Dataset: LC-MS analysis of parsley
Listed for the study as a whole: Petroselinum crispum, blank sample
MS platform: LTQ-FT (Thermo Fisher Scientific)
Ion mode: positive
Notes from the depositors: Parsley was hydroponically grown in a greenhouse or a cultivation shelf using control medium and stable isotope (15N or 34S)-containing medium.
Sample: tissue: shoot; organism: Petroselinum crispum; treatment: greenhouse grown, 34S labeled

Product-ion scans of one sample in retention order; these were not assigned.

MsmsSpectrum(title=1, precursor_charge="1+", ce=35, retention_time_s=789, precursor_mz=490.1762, peaks=[(324.8544,2),(306.8520,2),(148.0080,100)])

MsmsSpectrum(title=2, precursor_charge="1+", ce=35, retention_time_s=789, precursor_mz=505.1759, peaks=[(487.7624,24),(479.1253,2),(459.2837,5),(371.4509,4),(370.7294,3),(358.2054,1),(356.3235,3),(343.1924,3),(342.3712,10),(325.9860,100),(324.9586,80),(308.2285,3),(289.8611,58),(271.9260,6),(271.1517,9),(259.0836,2),(255.2196,3),(254.2201,3),(253.0536,2),(247.1624,2),(223.0354,3),(184.0747,3),(164.1261,4)])

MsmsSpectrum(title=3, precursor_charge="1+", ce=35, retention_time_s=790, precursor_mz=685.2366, peaks=[(513.9327,42),(488.2183,36),(341.9053,87),(325.3354,62),(288.9772,100)])

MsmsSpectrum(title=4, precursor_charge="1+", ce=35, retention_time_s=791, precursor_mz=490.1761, peaks=[(324.8449,4),(310.2728,2),(147.9521,100)])

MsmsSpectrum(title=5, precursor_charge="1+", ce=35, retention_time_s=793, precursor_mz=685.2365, peaks=[(668.2205,100),(564.0723,96),(343.0886,50)])

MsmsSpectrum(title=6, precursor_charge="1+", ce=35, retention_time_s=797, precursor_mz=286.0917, peaks=[(123.9141,100)])

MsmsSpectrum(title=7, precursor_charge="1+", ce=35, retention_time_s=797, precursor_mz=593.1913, peaks=[(574.8022,22),(554.4910,3),(538.9623,2),(461.5159,2),(460.8602,100),(460.1455,15),(447.4033,2),(443.0728,26),(442.0788,15),(440.7273,20),(425.2614,4),(422.3926,2),(416.9751,5),(416.3181,5),(404.9893,24),(402.9572,2),(387.3633,3),(386.7352,2),(328.8427,17),(310.9789,9),(308.8135,22),(285.0268,76),(284.3551,22),(272.9165,5),(254.7206,5),(250.0553,6),(248.7998,5),(230.9889,12)])

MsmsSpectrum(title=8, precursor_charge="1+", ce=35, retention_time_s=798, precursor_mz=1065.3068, peaks=[(698.4658,100)])

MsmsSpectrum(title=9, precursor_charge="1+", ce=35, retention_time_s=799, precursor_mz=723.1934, peaks=[(543.0419,75),(441.1454,68),(397.0355,100),(381.0526,81)])

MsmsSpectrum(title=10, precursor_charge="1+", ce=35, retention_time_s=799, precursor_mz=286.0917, peaks=[(268.2559,1),(123.9007,100)])

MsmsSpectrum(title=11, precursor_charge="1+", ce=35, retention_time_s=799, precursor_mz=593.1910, peaks=[(574.9350,17),(538.6602,3),(460.8650,100),(460.2352,5),(442.9435,35),(422.9854,4),(407.0660,3),(405.3710,13),(387.0362,16),(363.2420,2),(329.1038,9),(328.3826,2),(310.9654,9),(310.1204,4),(308.9464,28),(291.2141,2),(284.8486,86),(231.0775,8)])

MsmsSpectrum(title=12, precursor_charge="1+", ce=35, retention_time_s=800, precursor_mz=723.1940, peaks=[(618.5680,41),(381.2291,100),(245.0674,61)])

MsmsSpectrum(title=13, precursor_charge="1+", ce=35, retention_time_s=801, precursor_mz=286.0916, peaks=[(268.2802,2),(124.0147,100)])

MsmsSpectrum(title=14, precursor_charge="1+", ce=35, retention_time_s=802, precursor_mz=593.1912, peaks=[(574.8615,8),(556.3185,2),(460.9032,100),(459.6833,6),(443.0108,48),(441.0312,25),(440.3801,6),(431.1901,2),(423.1496,2),(416.8094,2),(407.1901,3),(404.8152,17),(401.0725,3),(398.9098,3),(386.7798,5),(335.8500,2),(328.9846,10),(326.9819,3),(310.9829,18),(309.3110,7),(290.8719,6),(285.0018,66),(281.3430,2),(273.1596,5),(248.8911,4),(224.1042,1)])

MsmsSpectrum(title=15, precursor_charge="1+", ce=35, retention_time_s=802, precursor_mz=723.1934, peaks=[(218.7879,100)])

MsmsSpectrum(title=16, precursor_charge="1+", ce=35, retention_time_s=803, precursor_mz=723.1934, peaks=[(531.1570,59),(483.3630,86),(438.3377,46),(304.0717,100)])

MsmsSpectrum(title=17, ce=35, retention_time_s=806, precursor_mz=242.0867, peaks=[(223.9011,100),(212.8284,5),(206.8374,6),(206.1361,11),(200.0334,18),(198.1583,41),(196.0578,31),(193.9599,5),(182.2361,5),(180.8014,8),(179.8655,24),(168.1629,4),(153.0960,10),(151.8430,12),(149.1234,12),(139.1801,4),(135.0103,4),(127.0617,5),(124.0553,10),(110.1284,26),(108.9736,10)])

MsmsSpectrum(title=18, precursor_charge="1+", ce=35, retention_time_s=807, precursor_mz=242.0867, peaks=[(227.1496,32),(225.2282,26),(224.0536,100),(211.1898,8),(198.1906,80),(182.1677,7),(179.9811,79),(177.9830,7),(176.0329,19),(170.9904,12),(169.1449,11),(162.9919,5),(160.9554,8),(156.1405,22),(152.0577,17),(148.9914,7),(110.0486,14),(99.0343,7)])

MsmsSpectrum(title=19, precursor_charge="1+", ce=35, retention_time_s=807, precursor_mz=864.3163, peaks=[(524.0641,100)])

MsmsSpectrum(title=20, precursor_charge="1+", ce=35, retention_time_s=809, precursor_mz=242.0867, peaks=[(225.2029,5),(223.2161,44),(214.1216,11),(206.9265,13),(202.0157,14),(200.1039,24),(198.1415,100),(195.0864,9),(194.2214,18),(183.8884,12),(182.0890,24),(180.1540,26),(174.1001,12),(156.9899,9),(156.1190,11),(152.0828,23),(113.9489,4),(100.9951,7),(83.0384,7),(80.8695,8)])

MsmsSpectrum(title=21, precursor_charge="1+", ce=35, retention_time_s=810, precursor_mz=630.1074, peaks=[(611.7057,2),(585.7375,1),(584.8728,1),(438.0590,69),(394.0281,100),(348.1850,2)])

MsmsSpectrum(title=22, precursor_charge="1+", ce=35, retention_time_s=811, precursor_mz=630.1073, peaks=[(612.0801,1),(585.3515,3),(438.0688,71),(394.0331,100),(348.1498,3)])

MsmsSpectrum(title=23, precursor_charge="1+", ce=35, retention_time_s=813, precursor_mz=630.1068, peaks=[(585.7262,1),(438.0435,75),(394.0167,100),(348.2025,4),(340.0164,1)])

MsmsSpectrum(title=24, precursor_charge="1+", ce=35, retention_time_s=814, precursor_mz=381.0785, peaks=[(363.3151,2),(345.0363,5),(284.7914,2),(262.0459,4),(219.0073,86),(200.9065,100)])

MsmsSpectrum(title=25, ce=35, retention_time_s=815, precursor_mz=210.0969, peaks=[(193.0122,100)])

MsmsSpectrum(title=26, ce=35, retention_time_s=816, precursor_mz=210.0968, peaks=[(192.9720,100)])

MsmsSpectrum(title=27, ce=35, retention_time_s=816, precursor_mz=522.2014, peaks=[(504.4686,56),(503.5964,11),(486.9238,70),(485.3264,8),(476.9178,11),(424.4829,15),(405.2768,8),(394.2476,7),(360.4246,37),(342.9692,8),(325.0261,100),(306.8892,5),(297.0830,8),(288.9177,19),(284.9799,14),(282.9923,16),(272.0251,6),(255.0998,12),(235.1484,17),(163.0873,6)])

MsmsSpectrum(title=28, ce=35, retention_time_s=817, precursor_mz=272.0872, peaks=[(254.0432,71),(236.0758,4),(226.0311,67),(156.0753,100),(109.9542,19)])

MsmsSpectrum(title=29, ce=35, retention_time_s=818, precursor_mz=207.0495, peaks=[(197.2272,3),(191.0634,5),(190.2263,6),(189.1318,100),(188.1887,28),(184.0370,6),(178.9521,17),(176.0858,2),(171.1501,5),(164.0625,2),(163.0081,7),(161.9445,3),(160.9571,28),(160.1526,11),(152.0527,1),(151.0495,18),(149.0178,4),(146.9397,8),(145.0366,5),(142.9689,12),(135.1456,3),(133.1097,5),(130.9429,3),(129.0782,2),(126.9763,19),(122.9715,3),(89.0195,4),(84.0494,2)])

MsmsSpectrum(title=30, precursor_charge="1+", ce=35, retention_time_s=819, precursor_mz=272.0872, peaks=[(254.0378,65),(236.1088,3),(226.0847,63),(156.0460,100),(109.9520,15)])

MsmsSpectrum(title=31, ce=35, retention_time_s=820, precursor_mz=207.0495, peaks=[(198.1864,3),(197.0656,4),(191.0383,6),(190.1396,4),(189.0285,100),(188.2053,49),(184.0638,3),(183.1397,3),(179.1150,19),(175.8396,4),(172.0812,3),(168.1447,5),(165.0701,4),(163.0466,3),(160.9370,32),(160.0918,18),(150.9012,27),(146.9806,8),(144.8283,6),(143.0239,18),(142.0581,9),(136.9733,3),(134.9658,3),(133.0902,8),(130.9595,5),(126.9672,23),(88.8863,3),(83.9848,5)])

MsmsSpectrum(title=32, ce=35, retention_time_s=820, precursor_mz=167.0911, peaks=[(150.9287,7),(150.1217,19),(148.9864,100),(138.9026,15),(130.9694,2),(129.1064,2),(124.9383,28),(123.0270,11),(121.9528,7),(121.0042,26),(107.9301,6),(107.0531,3)])

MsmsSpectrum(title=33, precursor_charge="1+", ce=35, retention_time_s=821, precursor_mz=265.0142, peaks=[(255.1629,4),(247.9633,23),(247.0514,100),(246.0842,31),(229.1039,17),(228.0697,5),(222.7554,7),(220.9617,5),(220.1193,5),(218.9923,7),(218.1559,8),(217.1303,10),(211.0731,8),(209.2252,6),(203.0112,5),(199.9256,6),(198.8879,7),(187.1731,5),(178.1994,8),(166.8930,5),(159.1325,4),(148.0732,8),(137.0103,4),(131.9871,11),(129.9021,17),(122.0306,8),(120.9749,5),(84.8890,5)])

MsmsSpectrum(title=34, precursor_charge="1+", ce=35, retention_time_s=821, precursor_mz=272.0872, peaks=[(254.0101,70),(236.0559,3),(226.0248,59),(156.0104,100),(110.0001,16)])

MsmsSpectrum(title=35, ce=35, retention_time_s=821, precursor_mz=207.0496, peaks=[(191.0741,7),(190.2013,6),(189.0827,100),(188.1625,26),(184.8310,3),(184.1757,10),(179.0924,11),(177.0628,2),(175.9955,2),(171.0314,11),(170.1461,2),(161.0389,33),(159.9982,16),(151.0452,12),(148.8522,6),(147.1562,3),(144.9599,3),(143.9810,2),(143.1159,6),(137.0777,2),(133.0346,8),(130.8499,3),(127.0980,21),(121.0078,2),(89.1002,3),(84.9337,3),(83.9314,4),(76.9583,2)])

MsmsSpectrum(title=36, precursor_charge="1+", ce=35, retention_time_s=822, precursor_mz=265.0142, peaks=[(255.1924,7),(248.8416,18),(247.1132,100),(246.0908,24),(244.9243,10),(237.1091,10),(232.9619,5),(229.1059,4),(228.2134,3),(221.0267,3),(219.1677,16),(217.8282,24),(205.0400,21),(190.1844,4),(187.1430,13),(184.1767,4),(179.9681,3),(165.1136,4),(159.0667,5),(158.1007,5),(157.1350,3),(156.1420,4),(145.9736,4),(132.0791,21),(130.0188,10),(118.1068,3),(111.1311,4),(97.9102,5)])

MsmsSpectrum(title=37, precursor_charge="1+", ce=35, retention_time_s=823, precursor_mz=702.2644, peaks=[(685.2455,100),(684.1313,20),(624.0502,33),(554.2861,50),(540.2114,31),(510.4690,26),(485.0719,24),(386.7118,20),(240.9890,43)])

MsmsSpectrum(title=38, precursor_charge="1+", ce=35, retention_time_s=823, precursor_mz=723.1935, peaks=[(704.4769,85),(560.2771,100),(559.4222,21),(531.0800,23),(381.2580,18),(360.2774,47),(359.2205,63),(309.9417,25),(268.0687,35)])

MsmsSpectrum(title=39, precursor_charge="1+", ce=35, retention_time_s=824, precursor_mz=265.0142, peaks=[(256.7679,7),(255.2411,17),(250.1915,7),(249.1456,13),(248.1375,17),(247.1316,100),(246.0739,29),(237.0409,18),(228.9854,15),(220.9373,13),(219.1507,5),(218.2566,16),(212.1687,11),(208.9877,5),(205.2232,12),(203.0718,10),(200.8837,7),(180.1380,5),(176.9897,3),(169.8531,3),(158.1526,4),(151.0369,3),(148.1784,5),(132.0879,23),(102.1003,4),(97.1191,4),(94.8593,3),(86.0891,3)])

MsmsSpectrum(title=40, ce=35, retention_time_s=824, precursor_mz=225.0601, peaks=[(210.9219,10),(209.0403,5),(208.0613,28),(207.1765,100),(196.9863,20),(195.0226,14),(190.1001,72),(189.1541,15),(179.0834,26),(169.1749,6),(165.0609,29),(154.0461,13),(151.8250,11),(149.0457,5),(146.9870,26),(125.0568,4),(118.9301,6),(104.9634,30),(96.9088,10),(85.0329,4)])

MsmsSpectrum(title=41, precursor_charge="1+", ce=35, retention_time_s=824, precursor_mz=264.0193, peaks=[(246.0954,100),(236.1883,5),(234.9537,3),(218.1761,36),(204.0331,8),(199.9971,9),(171.9502,17),(155.9941,5),(131.1730,9),(130.0251,24),(101.9025,6)])

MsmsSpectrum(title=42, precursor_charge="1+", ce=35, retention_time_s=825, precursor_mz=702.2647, peaks=[(690.2750,35),(635.6186,44),(539.9210,100),(477.2610,30),(435.1440,24)])

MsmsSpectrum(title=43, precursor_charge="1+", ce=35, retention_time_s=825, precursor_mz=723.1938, peaks=[(704.8907,36),(633.5233,100),(561.2020,75),(560.4208,97),(558.3674,45),(547.0353,17),(542.9799,44),(541.1251,59),(498.9053,26),(482.8389,34),(379.4042,84),(360.1780,65),(359.0948,23),(358.1179,23)])

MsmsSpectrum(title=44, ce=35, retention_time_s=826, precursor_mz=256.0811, peaks=[(123.9937,100)])

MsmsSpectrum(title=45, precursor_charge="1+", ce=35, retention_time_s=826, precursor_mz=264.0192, peaks=[(246.9998,4),(246.1859,100),(235.9209,32),(229.0164,6),(228.0033,6),(223.0180,4),(222.2048,4),(218.1546,38),(217.0186,7),(214.1905,5),(207.9351,5),(204.0510,3),(202.0745,8),(190.1935,3),(159.8399,3),(154.9028,3),(139.0426,6),(129.8699,25),(95.8918,4)])

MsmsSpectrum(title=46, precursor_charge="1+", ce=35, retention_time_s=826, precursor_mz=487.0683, peaks=[(470.0624,13),(469.2159,100),(468.3095,17),(360.0889,19),(358.2664,18),(355.3242,29),(350.9367,14),(324.3877,7),(286.2508,16),(263.2354,30),(260.2855,8),(245.1412,60)])

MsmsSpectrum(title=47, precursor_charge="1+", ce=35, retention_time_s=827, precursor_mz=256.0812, peaks=[(123.9724,100)])

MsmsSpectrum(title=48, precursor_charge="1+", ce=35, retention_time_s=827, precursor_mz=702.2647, peaks=[(569.4086,100),(539.8728,78)])

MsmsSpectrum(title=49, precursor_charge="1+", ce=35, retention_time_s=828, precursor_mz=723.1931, peaks=[(705.1966,37),(704.4321,76),(650.0167,88),(602.2873,72),(591.0068,42),(590.3117,100),(543.9985,49),(530.0605,45),(524.8558,24),(520.5020,35),(513.2681,44),(401.9130,49),(381.2526,31),(369.1089,74),(360.3342,31)])

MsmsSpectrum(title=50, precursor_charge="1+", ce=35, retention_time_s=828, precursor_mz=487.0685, peaks=[(470.1750,11),(469.2049,57),(468.2783,38),(433.1938,16),(387.2961,12),(360.1229,26),(325.1975,55),(316.3142,22),(245.1640,100),(241.0440,9)])

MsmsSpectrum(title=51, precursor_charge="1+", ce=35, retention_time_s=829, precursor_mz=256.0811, peaks=[(123.9511,100)])
